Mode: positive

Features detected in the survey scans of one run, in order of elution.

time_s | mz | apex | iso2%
1073 | 341.818 | 4.8e1 | -
1073 | 446.721 | 3.4e1 | -
1074 | 133.931 | 4.7e1 | -
1074 | 174.960 | 4.0e1 | -
1074 | 293.867 | 3.9e1 | -
1074 | 170.973 | 1.2e1 | -
1074 | 115.967 | 3.2e1 | -
1074 | 377.792 | 1.4e1 | -
1075 | 102.013 | 1.1e1 | -
1075 | 101.013 | 7.1e0 | -
1075 | 158.007 | 1.9e1 | -
1075 | 148.474 | 8.8e0 | -
1076 | 127.967 | 1.8e1 | -
1076 | 110.521 | 3.8e1 | -
1076 | 176.974 | 2.2e1 | -
1077 | 304.896 | 3.5e1 | -
1077 | 398.767 | 1.8e1 | -
1077 | 449.793 | 1.3e1 | -
1077 | 140.961 | 3.1e1 | -
1077 | 134.481 | 9.1e0 | -
1077 | 105.957 | 5.1e0 | -
1078 | 127.456 | 1.0e1 | -
1078 | 270.893 | 2.8e1 | -
1079 | 217.873 | 1.4e1 | -
1079 | 247.941 | 1.0e1 | -
1079 | 136.465 | 1.7e1 | -
1079 | 208.424 | 9.1e0 | -
1079 | 110.960 | 7.1e0 | -
1080 | 144.986 | 2.3e1 | -
1080 | 109.022 | 1.6e1 | -
1080 | 642.630 | 1.0e1 | -
1080 | 715.599 | 9.1e0 | -
1080 | 263.870 | 4.2e1 | -
1080 | 512.820 | 3.7e1 | -
1080 | 262.869 | 3.5e1 | -
1080 | 153.003 | 2.1e1 | -
1080 | 370.793 | 5.1e0 | -
1081 | 301.891 | 2.1e1 | -
1081 | 247.947 | 1.2e1 | -
1081 | 127.461 | 1.1e1 | -
1081 | 186.424 | 9.1e0 | -
1081 | 105.965 | 9.1e0 | -
1081 | 596.650 | 7.1e0 | -
1081 | 170.977 | 5.8e0 | -
1081 | 117.940 | 2.8e1 | -
1081 | 230.892 | 2.1e1 | -
1081 | 126.964 | 1.6e1 | -
1081 | 185.918 | 1.1e1 | -
1082 | 112.957 | 3.8e1 | -
1082 | 131.974 | 2.6e1 | -
1082 | 146.976 | 1.8e1 | -
1082 | 330.806 | 1.3e1 | -
1082 | 594.663 | 6.1e0 | -
1082 | 169.984 | 3.5e1 | -
1082 | 145.975 | 1.5e1 | -
1083 | 143.963 | 3.5e1 | -
1083 | 110.525 | 2.6e1 | -
1083 | 183.988 | 1.9e1 | -
1083 | 238.373 | 1.6e1 | -
1083 | 125.970 | 1.3e1 | -
1083 | 153.950 | 7.1e0 | -
1083 | 133.933 | 5.1e0 | -
1084 | 156.974 | 3.5e1 | -
1084 | 597.646 | 1.7e1 | -
1084 | 217.866 | 1.3e1 | -
1084 | 361.799 | 1.2e1 | -
1084 | 137.968 | 1.2e1 | -
1084 | 699.571 | 5.1e0 | -
1084 | 143.967 | 3.8e1 | -
1084 | 140.992 | 1.1e1 | -
1085 | 149.957 | 2.5e1 | -
1085 | 509.733 | 2.3e1 | -
1085 | 129.961 | 1.1e1 | -
1085 | 117.964 | 7.5e0 | -
1085 | 112.961 | 4.9e1 | -
1085 | 270.898 | 1.3e1 | -
1086 | 156.968 | 2.4e1 | -
1086 | 406.793 | 2.1e1 | -
1086 | 262.859 | 1.8e1 | -
1086 | 185.926 | 1.3e1 | -
1086 | 193.929 | 1.1e1 | -
1086 | 391.287 | 8.1e0 | -
1087 | 103.957 | 1.1e1 | -
1087 | 117.968 | 9.4e0 | -
1087 | 165.987 | 7.1e0 | -
1087 | 111.519 | 6.1e0 | -
1087 | 276.904 | 3.7e1 | -
1087 | 185.987 | 3.4e1 | -
1088 | 318.804 | 3.1e1 | -
1088 | 597.660 | 1.6e1 | -
1088 | 100.017 | 8.1e0 | -
1088 | 141.894 | 6.6e0 | -
1089 | 131.977 | 2.0e1 | -
1089 | 158.012 | 1.0e1 | -
1089 | 230.900 | 1.4e1 | -
1090 | 361.801 | 1.1e1 | -
1090 | 102.950 | 5.1e0 | -
1090 | 392.786 | 5.1e0 | -
1090 | 303.891 | 2.8e1 | -
1091 | 407.767 | 6.9e0 | -
1091 | 143.962 | 4.0e1 | -
1091 | 102.093 | 1.1e1 | -
1091 | 176.968 | 8.1e0 | -
1091 | 507.712 | 8.1e0 | -
1092 | 140.962 | 2.4e1 | -
1092 | 117.959 | 1.7e1 | -
1092 | 334.789 | 5.1e0 | -
1093 | 103.961 | 7.1e0 | -
1093 | 130.016 | 5.1e0 | -
1094 | 117.936 | 1.6e1 | -
1094 | 242.885 | 7.1e0 | -
1094 | 176.974 | 6.1e0 | -
1094 | 408.798 | 3.8e1 | -
1094 | 241.894 | 2.2e1 | -
1094 | 100.012 | 1.0e1 | -
1094 | 102.946 | 6.1e0 | -
1096 | 111.970 | 3.5e1 | -
1096 | 184.992 | 1.9e1 | -
1096 | 131.933 | 1.1e1 | -
1096 | 204.969 | 5.1e0 | -
1097 | 102.018 | 1.0e1 | -
1097 | 218.876 | 9.1e0 | -
1098 | 145.935 | 3.4e1 | -
1098 | 140.994 | 1.1e1 | -
1098 | 338.849 | 8.1e0 | -
1098 | 581.651 | 6.1e0 | -
1099 | 259.889 | 1.9e1 | -
1099 | 412.745 | 5.1e0 | -
1100 | 185.986 | 1.8e1 | -
1100 | 318.798 | 1.5e1 | -
1100 | 111.024 | 2.0e1 | -
1100 | 149.955 | 1.7e1 | -
1101 | 135.946 | 1.4e1 | -
1101 | 102.011 | 5.1e0 | -
1102 | 241.886 | 2.0e1 | -
1102 | 303.889 | 1.8e1 | -
1102 | 338.844 | 8.1e0 | -
1102 | 105.968 | 5.1e0 | -
1103 | 363.798 | 2.6e1 | -
1103 | 186.961 | 4.8e1 | -
1105 | 159.975 | 4.0e1 | -
1105 | 125.969 | 1.1e1 | -
1105 | 156.972 | 9.3e0 | -
1105 | 300.899 | 7.1e0 | -
1105 | 414.765 | 7.1e0 | -
1105 | 156.008 | 7.1e0 | -
1106 | 131.932 | 8.7e0 | -
1106 | 106.994 | 5.1e0 | -
1107 | 145.931 | 2.8e1 | -
1107 | 276.899 | 1.9e1 | -
1107 | 244.874 | 1.0e1 | -
1107 | 112.950 | 1.0e1 | -
1107 | 110.020 | 8.1e0 | -
1108 | 114.968 | 2.5e1 | -
1108 | 235.879 | 9.1e0 | -
1109 | 363.807 | 2.1e1 | -
1110 | 112.965 | 1.5e1 | -
1111 | 102.094 | 1.5e1 | -
1111 | 256.901 | 7.9e0 | -
1111 | 143.961 | 4.3e1 | -
1111 | 111.975 | 1.8e1 | -
1111 | 101.971 | 9.4e0 | -
1112 | 100.934 | 1.5e1 | -
1113 | 186.961 | 3.6e1 | -
1113 | 182.990 | 2.6e1 | -
1113 | 131.976 | 9.7e0 | -
1113 | 236.951 | 5.1e0 | -
1113 | 100.508 | 7.1e0 | -
1113 | 144.937 | 5.7e0 | -
1114 | 100.937 | 1.3e1 | -
1117 | 107.953 | 1.8e1 | -
1117 | 201.015 | 1.2e1 | -
1117 | 156.973 | 6.1e0 | -
1118 | 244.880 | 6.1e0 | -
1118 | 145.933 | 3.2e1 | -
1119 | 159.971 | 3.1e1 | -
1119 | 111.970 | 1.2e1 | -
1119 | 259.883 | 9.1e0 | -
1119 | 103.962 | 7.1e0 | -
1120 | 160.987 | 1.1e1 | -
1121 | 246.870 | 2.6e1 | -
1121 | 111.974 | 1.4e1 | -
1121 | 218.867 | 5.1e0 | -
1122 | 114.973 | 1.2e1 | -
1122 | 185.994 | 1.2e1 | -
1123 | 143.962 | 4.5e1 | -
1123 | 263.874 | 2.0e1 | -
1123 | 101.969 | 7.4e0 | -
1123 | 182.982 | 2.1e1 | -
1123 | 100.942 | 8.1e0 | -
1125 | 201.007 | 8.1e0 | -
1125 | 112.961 | 9.1e0 | -
1127 | 186.963 | 2.6e1 | -
1128 | 115.970 | 9.1e0 | -
1129 | 128.959 | 2.7e1 | -
1129 | 135.952 | 2.5e1 | -
1129 | 155.006 | 2.3e1 | -
1130 | 287.894 | 1.0e1 | -
1131 | 118.948 | 4.6e1 | -
1131 | 139.968 | 2.9e1 | -
1131 | 136.953 | 7.1e0 | -
1132 | 102.093 | 1.8e1 | -
1133 | 143.963 | 4.3e1 | -
1133 | 107.954 | 1.3e1 | -
1133 | 128.953 | 2.9e1 | -
1133 | 258.889 | 1.9e1 | -
1134 | 263.875 | 1.6e1 | -
1134 | 242.901 | 6.1e0 | -
1134 | 137.967 | 5.1e0 | -
1135 | 146.942 | 1.9e1 | -
1135 | 112.959 | 8.8e0 | -
1135 | 157.995 | 6.1e0 | -
1136 | 142.964 | 3.1e1 | -
1136 | 163.948 | 1.7e1 | -
1137 | 140.968 | 1.0e1 | -
1137 | 144.957 | 8.1e0 | -
1137 | 131.981 | 5.1e0 | -
1137 | 117.938 | 3.5e1 | -
1137 | 147.951 | 7.1e0 | -
1138 | 160.988 | 1.1e1 | -
1138 | 186.962 | 2.3e1 | -
1138 | 106.995 | 5.6e0 | -
1139 | 135.948 | 2.9e1 | -
1139 | 186.968 | 2.4e1 | -
1139 | 246.871 | 1.5e1 | -
1140 | 184.985 | 9.1e0 | -
1140 | 149.961 | 5.1e0 | -
1142 | 201.013 | 9.1e0 | -
1142 | 145.933 | 3.5e1 | -
1142 | 107.954 | 1.4e1 | -
1142 | 102.097 | 1.3e1 | -
1143 | 258.894 | 2.4e1 | -
1144 | 130.969 | 2.8e1 | -
1144 | 195.916 | 5.1e0 | -
1145 | 101.968 | 6.1e0 | -
1145 | 131.933 | 6.1e0 | -
1146 | 155.006 | 2.1e1 | -
1147 | 128.953 | 2.7e1 | -
1147 | 100.936 | 1.4e1 | -
1147 | 156.968 | 7.1e0 | -
1147 | 391.276 | 5.1e0 | -
1148 | 117.939 | 3.3e1 | -
1148 | 146.940 | 1.4e1 | -
1148 | 195.914 | 8.7e0 | -
1148 | 155.018 | 1.1e1 | -
1149 | 130.972 | 2.5e1 | -
1150 | 182.965 | 1.3e1 | -
1150 | 160.993 | 1.2e1 | -
1150 | 147.953 | 6.1e0 | -
1151 | 128.955 | 2.7e1 | -
1151 | 201.013 | 9.1e0 | -
1151 | 135.952 | 3.1e1 | -
1152 | 263.868 | 1.4e1 | -
1152 | 102.092 | 1.2e1 | -
1152 | 140.965 | 7.1e0 | -
1152 | 470.808 | 5.1e0 | -
1152 | 142.967 | 2.9e1 | -
1153 | 107.952 | 1.3e1 | -
1153 | 144.963 | 6.7e0 | -
1153 | 139.022 | 5.1e0 | -
1154 | 146.945 | 1.7e1 | -
1154 | 220.043 | 9.1e0 | -
1154 | 137.968 | 5.1e0 | -
1154 | 235.870 | 6.1e0 | -
1154 | 139.026 | 5.1e0 | -
1155 | 155.002 | 1.6e1 | -
1155 | 160.989 | 7.5e0 | -
1155 | 453.799 | 6.1e0 | -
1155 | 106.995 | 5.1e0 | -
1156 | 145.931 | 2.7e1 | -
1156 | 155.009 | 1.5e1 | -
1157 | 408.805 | 8.1e0 | -
1158 | 145.934 | 3.4e1 | -
1158 | 156.019 | 5.1e0 | -
1159 | 139.965 | 2.2e1 | -
1159 | 100.934 | 1.4e1 | -
1159 | 160.987 | 1.3e1 | -
1159 | 235.877 | 7.1e0 | -
1159 | 101.966 | 5.4e0 | -
1160 | 155.004 | 1.6e1 | -
1161 | 263.876 | 6.1e0 | -
1161 | 135.951 | 3.1e1 | -
1161 | 186.957 | 2.1e1 | -
1162 | 184.981 | 1.0e1 | -
1162 | 146.936 | 1.4e1 | -
1163 | 143.966 | 2.4e1 | -
1163 | 130.973 | 1.9e1 | -
1163 | 158.969 | 3.9e1 | -
1163 | 102.094 | 1.7e1 | -
1164 | 146.939 | 1.4e1 | -
1166 | 145.938 | 3.5e1 | -
1166 | 114.976 | 9.1e0 | -
